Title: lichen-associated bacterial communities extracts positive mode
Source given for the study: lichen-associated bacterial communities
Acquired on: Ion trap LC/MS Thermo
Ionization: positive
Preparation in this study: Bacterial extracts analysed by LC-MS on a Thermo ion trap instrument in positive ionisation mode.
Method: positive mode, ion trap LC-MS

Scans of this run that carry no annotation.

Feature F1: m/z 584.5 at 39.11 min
395.3	4
397.3	15
405.1	4
454.2	14
455.1	3
472.3	100
473.3	21
526.0	4
552.9	3
566.2	3
584.3	19

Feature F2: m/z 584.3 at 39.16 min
377.5	3
397.2	21
453.7	8
454.3	11
455.3	6
472.2	100
473.4	12
527.1	6
547.2	8
554.3	6

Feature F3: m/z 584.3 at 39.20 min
171.0	7
238.8	4
297.3	3
397.3	10
454.2	24
463.0	4
472.2	100
473.3	8
503.3	9
513.1	9
533.8	5
584.5	4

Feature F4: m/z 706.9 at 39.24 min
391.1	13
436.9	8
463.9	7
466.1	9
505.3	8
578.4	7
621.2	13
661.4	5
668.2	6
670.3	9
675.1	5
678.4	8
688.4	13
706.5	100

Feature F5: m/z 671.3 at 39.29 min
253.0	11
315.2	7
333.2	53
381.1	5
401.1	100
477.2	9
563.2	16
569.9	6
585.2	18
586.5	6
671.2	40

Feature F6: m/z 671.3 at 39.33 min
293.2	3
333.2	13
374.3	4
401.1	100
525.9	3
563.1	9
585.1	7
671.2	20

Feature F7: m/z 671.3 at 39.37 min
333.2	3
401.2	100
563.3	22
585.0	14
627.2	4
671.3	10

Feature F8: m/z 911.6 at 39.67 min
504.9	2
512.2	2
633.4	1
694.1	1
712.7	2
727.8	2
811.7	1
851.6	3
852.7	2
854.7	1
875.5	1
893.4	1
908.1	1
911.7	100

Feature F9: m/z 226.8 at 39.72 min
110.1	3
110.9	28
127.4	6
128.0	5
128.8	100
146.8	15
158.7	5
208.9	5

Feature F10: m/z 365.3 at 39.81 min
365.0	100

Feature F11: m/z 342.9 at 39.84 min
110.6	7
133.2	33
211.1	11
226.7	18
243.7	15
274.2	11
284.4	10
287.0	12
292.1	8
296.3	12
299.1	18
300.2	17
324.8	13
343.2	100

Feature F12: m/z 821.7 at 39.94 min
476.9	7
482.9	5
530.6	5
585.6	5
706.5	5
736.5	8
747.0	8
753.9	6
763.3	6
785.5	6
793.1	8
802.4	16
803.7	23
821.6	100

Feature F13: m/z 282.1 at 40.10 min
151.3	18
171.0	26
184.2	12
225.0	21
226.0	19
240.3	26
248.9	14
253.9	70
258.7	13
263.1	9
267.1	14
270.2	23
280.4	9
281.9	100

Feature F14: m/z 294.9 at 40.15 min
120.2	32
158.9	17
173.1	36
200.8	19
222.2	20
227.1	33
235.9	19
237.4	29
243.5	18
255.3	26
265.2	45
267.2	100
277.0	20
288.3	26

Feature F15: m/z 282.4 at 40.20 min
143.8	34
155.0	26
158.3	35
161.0	30
190.7	27
206.5	30
226.2	42
228.5	34
254.1	26
258.7	100
259.4	33
264.6	40
271.9	37
276.7	40

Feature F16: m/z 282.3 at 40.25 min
170.1	34
176.5	57
183.4	39
188.4	38
196.8	59
202.8	49
249.5	44
250.5	75
254.2	60
256.8	100
258.9	62
260.5	34
264.8	59
266.5	63

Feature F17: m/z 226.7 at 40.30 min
85.9	5
109.0	14
128.9	19
152.5	6
171.0	8
188.8	8
198.2	9
202.7	19
203.5	16
208.4	9
217.7	6
220.6	25
225.1	6
226.7	100
